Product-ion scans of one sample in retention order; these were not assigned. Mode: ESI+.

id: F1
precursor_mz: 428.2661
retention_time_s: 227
mz_values: [398.2551,397.2494,395.2681,369.2574,299.1906,298.1871,296.2071,280.1783,263.1507,236.1543,199.1244,197.1435,171.1308,169.1500]
intensity_values: [11,52,10,18,11,100,39,19,39,9,43,37,27,35]

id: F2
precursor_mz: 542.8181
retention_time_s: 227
mz_values: [397.2501,361.2054,360.1982,331.1716,298.1841,297.2097,296.2059,280.1766,264.1529,263.1504,230.1276,197.1418,169.1506,119.1033]
intensity_values: [7,15,59,13,13,6,30,9,20,100,29,31,23,6]

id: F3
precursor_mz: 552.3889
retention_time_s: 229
mz_values: [342.2459,324.2371,306.2273,230.1699,229.1684,212.1613,211.1586,184.1674,183.1650]
intensity_values: [5,10,5,15,100,7,61,4,33]

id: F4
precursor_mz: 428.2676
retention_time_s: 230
mz_values: [398.2549,397.2495,395.2668,369.2542,360.1962,299.1887,298.1863,296.2062,280.1772,263.1513,199.1237,197.1444,171.1301,169.1519]
intensity_values: [11,45,8,17,8,11,100,35,17,38,31,32,25,21]

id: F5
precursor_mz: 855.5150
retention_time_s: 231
mz_values: [497.3180,496.3164,478.3050,468.3222,398.2524,397.2499,369.2566,361.2014,360.1982,298.1858,296.2052,263.1506,199.1249,197.1441]
intensity_values: [9,24,5,6,8,40,6,18,100,26,10,24,7,9]

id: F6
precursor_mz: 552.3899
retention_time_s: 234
mz_values: [342.2447,324.2381,306.2275,230.1709,229.1683,212.1600,211.1584,183.1654]
intensity_values: [5,10,4,15,100,7,57,27]

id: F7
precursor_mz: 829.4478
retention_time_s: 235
mz_values: [673.3353,526.2715,436.2572,435.2098,434.2064,406.2144,395.2324,342.1919,341.1901,323.1829,245.1435,244.1417,226.1322,209.1062]
intensity_values: [10,10,7,6,20,8,8,19,100,9,7,38,24,12]

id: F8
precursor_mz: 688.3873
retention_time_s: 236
mz_values: [573.3121,438.2097,437.2068,409.2139,367.2399,339.1486,338.1429,255.1097,254.1619,241.0927,197.1418,169.1506,155.1021,116.0914]
intensity_values: [16,15,62,60,11,15,88,11,12,12,32,100,19,14]

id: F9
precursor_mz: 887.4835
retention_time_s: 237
mz_values: [772.4017,627.3507,481.2883,480.2841,366.2302,365.2252,338.2341,337.2307,261.1358,252.1446,233.1414,183.1652,155.0995,120.1014]
intensity_values: [11,16,20,95,16,100,14,76,18,10,13,27,17,9]

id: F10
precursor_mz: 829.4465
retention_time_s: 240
mz_values: [673.3364,531.2585,526.2715,434.2073,406.2139,395.2341,342.1945,341.1904,323.1812,245.1423,244.1422,226.1333,209.1065,115.1085]
intensity_values: [10,7,11,23,9,8,18,100,11,8,44,23,10,6]

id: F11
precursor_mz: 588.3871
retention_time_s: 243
mz_values: [376.2255,359.2177,358.2162,324.2327,264.1541,263.1494,246.1437,245.1408,231.1858,217.1479,212.1623,211.1577,183.1656,120.1009]
intensity_values: [9,7,16,21,15,100,8,44,6,42,13,73,41,6]

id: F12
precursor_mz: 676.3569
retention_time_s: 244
mz_values: [389.2260,376.1766,326.1786,264.1533,263.1498,245.1402,229.1152,226.1668,217.1472,209.1078,201.1197,166.1054,129.1223,120.1020]
intensity_values: [11,19,13,16,100,11,8,24,17,8,8,7,8,10]

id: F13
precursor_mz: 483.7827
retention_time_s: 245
mz_values: [409.2139,395.2701,393.2539,381.2178,360.1972,310.1495,297.2102,296.2064,292.1395,264.1514,263.1497,197.1435,169.1497,140.0891]
intensity_values: [31,36,20,29,49,31,14,92,18,21,100,74,77,15]

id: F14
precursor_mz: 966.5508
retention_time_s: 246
mz_values: [509.2799,508.2766,480.2841,410.2148,409.2134,381.2195,361.2013,360.1992,310.1496,263.1502,169.1503]
intensity_values: [4,17,5,4,18,7,17,100,4,18,4]

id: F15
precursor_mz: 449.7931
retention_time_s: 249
mz_values: [441.2320,431.2632,430.2621,413.2359,311.1949,294.1721,217.1480,214.1448,197.1195,183.1653,169.1261,157.1266,142.1184,112.1100]
intensity_values: [11,26,100,28,10,9,9,34,20,12,24,9,9,10]

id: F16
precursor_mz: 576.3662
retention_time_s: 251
mz_values: [410.2521,405.2325,404.7322,391.2379,390.7355,356.7097,356.2079,342.2090,331.2034,313.7020,231.1823,211.1580,183.1637,155.0987]
intensity_values: [23,35,89,37,100,19,26,42,26,19,34,19,35,31]

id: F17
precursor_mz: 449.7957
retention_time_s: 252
mz_values: [441.2249,431.2621,430.2588,414.2409,413.2326,217.1475,214.1437,197.1173,183.1645,169.1261,157.1272,155.0997,142.1162,112.1086]
intensity_values: [12,20,100,9,26,11,30,15,16,17,13,8,12,14]

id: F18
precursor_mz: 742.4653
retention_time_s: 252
mz_values: [597.3735,512.2872,484.2944,442.3116,441.3100,399.2072,371.2148,324.2364,302.1577,284.1483,231.1827,211.1582,183.1657,155.0990]
intensity_values: [17,18,23,20,78,28,17,52,25,28,34,100,55,26]

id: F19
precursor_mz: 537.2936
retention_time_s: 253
mz_values: [389.2035,371.1911,326.1749,264.1530,263.1493,245.1400,240.1458,226.1677,217.1467,197.1417,169.1498,136.0941,129.1228,120.1015]
intensity_values: [17,19,16,21,100,26,24,55,36,17,32,20,42,19]

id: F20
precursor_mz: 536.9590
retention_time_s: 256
mz_values: [389.2050,376.1774,326.1815,264.1568,263.1517,245.1432,240.1476,226.1686,217.1477,197.1440,169.1520,136.0949,129.1237,120.1022]
intensity_values: [15,10,14,11,100,25,23,44,28,13,20,18,36,19]

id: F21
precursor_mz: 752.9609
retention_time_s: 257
mz_values: [751.4351,638.3505,409.2482,361.2015,360.1985,308.2059,264.1532,263.1497,211.1580,197.1441,195.1277,183.1647]
intensity_values: [4,4,3,23,100,4,8,55,6,3,3,3]

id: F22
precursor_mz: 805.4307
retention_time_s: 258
mz_values: [633.3199,389.1959,374.1760,360.1962,326.1760,264.1520,263.1494,245.1420,240.1472,226.1685,217.1464,169.1508,166.1031,129.1215]
intensity_values: [7,17,8,20,7,12,100,6,10,13,9,8,9,9]

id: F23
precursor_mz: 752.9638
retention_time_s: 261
mz_values: [751.4327,638.3494,361.2007,360.1977,308.2055,264.1519,263.1496,211.1568]
intensity_values: [3,4,18,100,4,9,51,4]

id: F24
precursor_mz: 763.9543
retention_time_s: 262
mz_values: [708.4006,707.8922,707.3955,382.1816,362.2043,361.2012,360.1974,308.2052,264.1534,263.1493,211.1595,195.1251,183.1654]
intensity_values: [5,15,15,6,3,20,100,5,6,44,15,3,12]

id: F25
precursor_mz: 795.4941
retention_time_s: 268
mz_values: [441.3089,439.2577,421.2483,393.2513,326.1805,324.2380,308.1704,280.1770,231.1831,227.1174,211.1588,209.1064,199.1227,183.1662]
intensity_values: [54,34,33,50,56,41,39,100,100,35,64,56,53,55]

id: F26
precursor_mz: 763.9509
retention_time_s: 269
mz_values: [707.8959,707.3873,527.7982,382.1820,361.2021,360.1989,308.2102,264.1539,263.1501,229.1621,211.1586,195.1265,183.1610,120.1015]
intensity_values: [14,20,6,8,26,100,7,12,34,10,18,6,8,7]

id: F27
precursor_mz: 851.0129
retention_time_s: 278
mz_values: [550.2876,461.2742,441.3119,438.2091,437.2079,410.2201,409.2140,338.1429,324.2365,231.1828,211.1580,197.1434,183.1656,169.1506]
intensity_values: [20,10,25,19,100,11,58,51,15,43,27,10,22,50]

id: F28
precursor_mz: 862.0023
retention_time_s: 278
mz_values: [755.3862,754.8840,741.3921,740.8862,649.8204,500.2910,441.3107,437.2062,409.2129,338.1437,231.1841,211.1589,183.1647,169.1504]
intensity_values: [34,38,31,29,44,41,35,100,74,79,68,52,34,98]

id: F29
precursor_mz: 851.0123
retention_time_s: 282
mz_values: [550.2901,461.2717,441.3116,438.2088,437.2077,410.2186,409.2137,338.1434,324.2363,231.1840,211.1592,197.1446,183.1651,169.1500]
intensity_values: [22,10,28,21,100,12,59,48,14,43,31,9,18,51]

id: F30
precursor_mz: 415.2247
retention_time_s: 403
mz_values: [135.0974,134.0877,133.0842,119.1058,107.1075,105.0928]
intensity_values: [4,11,100,15,10,15]

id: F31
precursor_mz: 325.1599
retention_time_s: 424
mz_values: [233.0747,224.0925,223.0889,205.0812,196.0975,195.0951,194.0869,179.1000,178.0938,177.0869,168.1065,167.1021,165.0883,152.0804]
intensity_values: [24,16,89,57,13,100,20,39,64,28,21,92,14,11]

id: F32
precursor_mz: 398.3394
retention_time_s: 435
mz_values: [354.3384,353.3321,352.3274,284.2704,230.1513,212.1422,185.1518,184.1479,166.1386,156.0823,138.1462,128.0913,98.0827]
intensity_values: [3,29,100,5,5,6,4,31,6,7,16,3,5]

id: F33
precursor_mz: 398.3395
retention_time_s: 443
mz_values: [354.3308,353.3300,352.3292,230.1500,212.1406,185.1508,184.1487,166.1393,156.0852,138.1459,128.0895,98.0828]
intensity_values: [4,22,100,10,8,5,42,6,3,11,5,9]

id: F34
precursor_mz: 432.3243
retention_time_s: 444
mz_values: [388.3194,387.3144,386.3101,246.1257,219.1317,218.1305,200.1222,172.1277]
intensity_values: [6,29,100,12,5,42,16,18]

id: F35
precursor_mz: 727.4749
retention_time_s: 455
mz_values: [287.1577]
intensity_values: [100]

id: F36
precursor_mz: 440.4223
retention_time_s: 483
mz_values: [341.3315,340.3277,301.3013,300.2983,284.2757,283.2724,102.1134]
intensity_values: [20,100,5,11,13,57,6]

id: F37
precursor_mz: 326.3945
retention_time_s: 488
mz_values: [187.2388,186.2381]
intensity_values: [20,100]

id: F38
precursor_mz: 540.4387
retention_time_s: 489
mz_values: [366.3448,342.3346,341.3326,340.3292,284.2763,283.2745,123.1382,102.1126]
intensity_values: [4,3,20,100,9,36,5,5]

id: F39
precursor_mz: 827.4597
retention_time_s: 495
mz_values: [427.2158,426.2217,425.2175,365.1999]
intensity_values: [4,22,100,11]

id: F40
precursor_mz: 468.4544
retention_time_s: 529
mz_values: [370.3658,369.3626,368.3577,329.3327,328.3282,312.3064,311.3033,102.1136]
intensity_values: [3,28,100,4,17,17,68,7]

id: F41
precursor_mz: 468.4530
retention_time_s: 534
mz_values: [370.3697,369.3628,368.3586,329.3328,328.3295,312.3076,311.3050,102.1137]
intensity_values: [4,28,100,4,15,8,64,4]

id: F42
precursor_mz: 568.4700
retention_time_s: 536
mz_values: [394.3749,370.3582,369.3611,368.3572,328.3297,312.3085,311.3029,123.1369]
intensity_values: [6,3,27,100,3,9,31,4]

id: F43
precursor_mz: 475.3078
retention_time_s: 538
mz_values: [364.1822,363.1776,308.1219,307.1188,252.0630,251.0587]
intensity_values: [18,64,19,96,14,100]

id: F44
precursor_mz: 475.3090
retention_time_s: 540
mz_values: [364.1827,363.1778,308.1215,307.1187,252.0627,251.0584]
intensity_values: [18,67,16,95,11,100]

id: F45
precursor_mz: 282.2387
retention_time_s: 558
mz_values: [224.1549,212.1555,211.1497,210.1428,135.1201,134.1160,106.0865]
intensity_values: [5,6,32,20,7,100,4]

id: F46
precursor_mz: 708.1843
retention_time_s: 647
mz_values: [361.0300,360.0434,358.0748,357.0742,356.0769,355.0748,301.0690,300.0690,299.0692,287.0155,286.0198,285.0215,224.0770,223.0776]
intensity_values: [37,25,38,100,57,43,31,20,25,35,29,27,23,35]

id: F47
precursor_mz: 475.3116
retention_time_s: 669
mz_values: [364.1818,363.1780,308.1222,307.1183,252.0604,251.0586]
intensity_values: [19,73,19,100,8,80]

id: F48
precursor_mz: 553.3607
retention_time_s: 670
mz_values: [550.6243,499.2820,498.2813,497.2797,441.2159,369.2132]
intensity_values: [3,5,21,100,18,5]

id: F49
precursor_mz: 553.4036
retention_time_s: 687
mz_values: [551.6281,550.6302,315.1867,314.1928,313.1893,263.2076]
intensity_values: [3,5,4,15,100,9]

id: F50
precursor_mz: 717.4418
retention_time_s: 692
mz_values: [499.2801,498.2861,497.2806,441.2128]
intensity_values: [5,33,100,7]

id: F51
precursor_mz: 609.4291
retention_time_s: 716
mz_values: [479.2747,441.2285,369.2148]
intensity_values: [38,91,100]

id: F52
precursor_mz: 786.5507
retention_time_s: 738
mz_values: [664.4571,663.4507,608.3959,607.3904,552.3298,551.3300,497.2763,496.2730,495.2677,439.2055,128.1292,125.1056,124.1074,123.1116]
intensity_values: [4,7,8,25,16,31,3,8,33,15,3,9,100,30]

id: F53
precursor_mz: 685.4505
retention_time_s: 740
mz_values: [553.3348,552.3316,497.2726,496.2727,495.2634,441.2048,440.2078]
intensity_values: [59,56,67,100,54,37,34]

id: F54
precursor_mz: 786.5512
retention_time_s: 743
mz_values: [664.4632,663.4473,608.3993,607.3934,552.3323,551.3272,496.2669,495.2661,439.2070,383.1435,125.1082,124.1076,123.1131]
intensity_values: [4,8,11,23,10,32,7,27,10,4,12,100,11]

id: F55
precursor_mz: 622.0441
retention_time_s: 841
mz_values: [622.0444,558.0287,541.0195,540.0166,478.0038,476.0043,456.0012,415.9859,413.9875,393.9830,351.9743,333.9667,331.9710,289.9587]
intensity_values: [100,5,2,17,6,4,3,2,3,4,3,2,3,2]

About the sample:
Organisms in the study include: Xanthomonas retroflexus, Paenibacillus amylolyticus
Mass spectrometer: microTOF LC
Study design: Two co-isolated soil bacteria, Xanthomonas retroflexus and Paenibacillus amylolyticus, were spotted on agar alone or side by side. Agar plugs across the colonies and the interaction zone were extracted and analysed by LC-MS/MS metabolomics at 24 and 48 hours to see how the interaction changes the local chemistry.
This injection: medium: 50% tryptic soy agar; time: 24 h; extract: pooled methanol, butanol and ethyl acetate
Title: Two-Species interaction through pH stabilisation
